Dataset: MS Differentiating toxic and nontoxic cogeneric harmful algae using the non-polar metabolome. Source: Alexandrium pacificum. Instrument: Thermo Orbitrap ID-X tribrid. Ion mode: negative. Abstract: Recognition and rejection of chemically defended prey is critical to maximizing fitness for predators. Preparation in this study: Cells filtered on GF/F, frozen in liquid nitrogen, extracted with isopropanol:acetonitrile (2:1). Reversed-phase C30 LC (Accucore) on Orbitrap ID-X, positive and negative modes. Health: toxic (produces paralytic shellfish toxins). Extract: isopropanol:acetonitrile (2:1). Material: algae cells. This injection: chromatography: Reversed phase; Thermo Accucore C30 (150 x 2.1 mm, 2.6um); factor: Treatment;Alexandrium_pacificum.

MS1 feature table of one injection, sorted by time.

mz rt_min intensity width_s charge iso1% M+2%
547.233 0.85 2.9e5 8 - - -
393.150 0.85 2.9e5 5 - - -
185.082 0.85 2.8e5 8 - - -
489.191 0.85 2.7e5 7 - - -
295.119 0.85 2.7e5 7 - - -
569.221 0.85 2.7e5 3 - - -
453.227 0.85 2.6e5 4 - - -
517.230 0.85 2.5e5 9 - - -
447.188 0.85 2.4e5 3 - - -
231.124 0.85 2.3e5 5 - - -
585.216 0.85 2.3e5 3 - - -
509.165 0.85 1.9e5 3 - - -
415.198 0.86 8.1e5 8 - - -
385.187 0.86 8.1e5 8 - - -
297.171 0.86 6.3e5 8 - - -
331.140 0.86 5.6e5 7 - - -
505.222 0.86 4.6e5 8 - - -
527.212 0.86 4.5e5 5 - - -
545.262 0.86 4.0e5 10 - - -
493.186 0.86 3.9e5 9 - - -
369.155 0.86 3.8e5 8 - - -
361.150 0.86 3.7e5 7 - - -
321.147 0.86 3.7e5 6 - - -
267.124 0.86 3.7e5 7 - - -
187.098 0.86 3.5e5 7 - - -
501.196 0.86 3.5e5 6 - - -
269.104 0.86 3.5e5 7 - - -
485.202 0.86 3.3e5 8 - - -
303.145 0.86 3.3e5 8 - - -
381.150 0.86 3.1e5 7 - - -
275.150 0.86 2.7e5 7 - - -
521.253 0.86 2.6e5 8 - - -
519.246 0.86 2.6e5 10 - - -
479.170 0.86 2.5e5 9 - - -
361.178 0.86 2.4e5 8 - - -
657.313 0.86 2.2e5 9 - - -
399.179 0.86 2.1e5 4 - - -
465.210 0.86 2.1e5 7 - - -
317.160 0.87 8.0e5 8 - - -
373.187 0.87 7.9e5 8 - - -
413.218 0.87 7.8e5 10 - - -
397.187 0.87 7.4e5 8 - - -
243.124 0.87 7.1e5 7 - - -
341.160 0.87 5.9e5 8 - - -
375.166 0.87 5.8e5 7 - - -
155.865 0.87 5.7e5 6 - - -
501.235 0.87 5.7e5 9 - - -
507.238 0.87 5.6e5 8 - - -
287.150 0.87 5.1e5 7 - - -
487.219 0.87 4.8e5 8 - - -
433.200 0.87 4.7e5 9 - - -
421.200 0.87 4.7e5 6 - - -
489.235 0.87 4.3e5 7 - - -
443.193 0.87 4.3e5 9 - - -
419.184 0.87 4.2e5 8 - - -
253.109 0.87 3.9e5 7 - - -
587.307 0.87 3.9e5 13 - - -
303.109 0.87 3.8e5 7 - - -
505.266 0.87 3.7e5 10 - - -
513.235 0.87 3.7e5 8 - - -
533.217 0.87 3.7e5 8 - - -
405.213 0.87 3.6e5 7 - - -
475.211 0.87 3.6e5 8 - - -
557.260 0.87 3.5e5 9 - - -
453.190 0.87 3.4e5 7 - - -
543.246 0.87 3.4e5 10 - - -
173.435 0.87 3.3e5 12 - - -
565.242 0.87 3.3e5 7 - - -
509.217 0.87 3.2e5 8 - - -
329.124 0.87 3.1e5 7 - - -
333.155 0.87 3.1e5 8 - - -
417.169 0.87 2.9e5 8 - - -
455.193 0.87 2.9e5 7 - - -
405.177 0.87 2.7e5 6 - - -
551.264 0.87 2.6e5 6 - - -
311.114 0.87 2.6e5 7 - - -
389.174 0.87 2.6e5 5 - - -
425.182 0.87 2.5e5 8 - - -
643.398 0.87 2.4e5 4 - - -
436.183 0.87 2.4e5 6 - - -
365.173 0.87 2.2e5 8 - - -
519.282 0.87 2.1e5 10 - - -
579.257 0.87 2.0e5 12 - - -
408.188 0.87 2.0e5 7 - - -
577.278 0.87 1.9e5 4 - - -
313.166 0.88 7.5e5 8 - - -
201.113 0.88 7.5e5 6 - - -
457.245 0.88 7.4e5 12 - - -
369.192 0.88 6.5e5 10 - - -
325.129 0.88 6.5e5 7 - - -
257.140 0.88 6.3e5 8 - - -
317.124 0.88 6.1e5 7 - - -
423.179 0.88 5.9e5 9 - - -
283.155 0.88 5.7e5 9 - - -
399.166 0.88 5.4e5 8 - - -
301.129 0.88 5.3e5 7 - - -
353.160 0.88 5.0e5 6 - - -
383.171 0.88 5.0e5 8 - - -
433.164 0.88 4.9e5 7 - - -
215.093 0.88 4.8e5 7 - - -
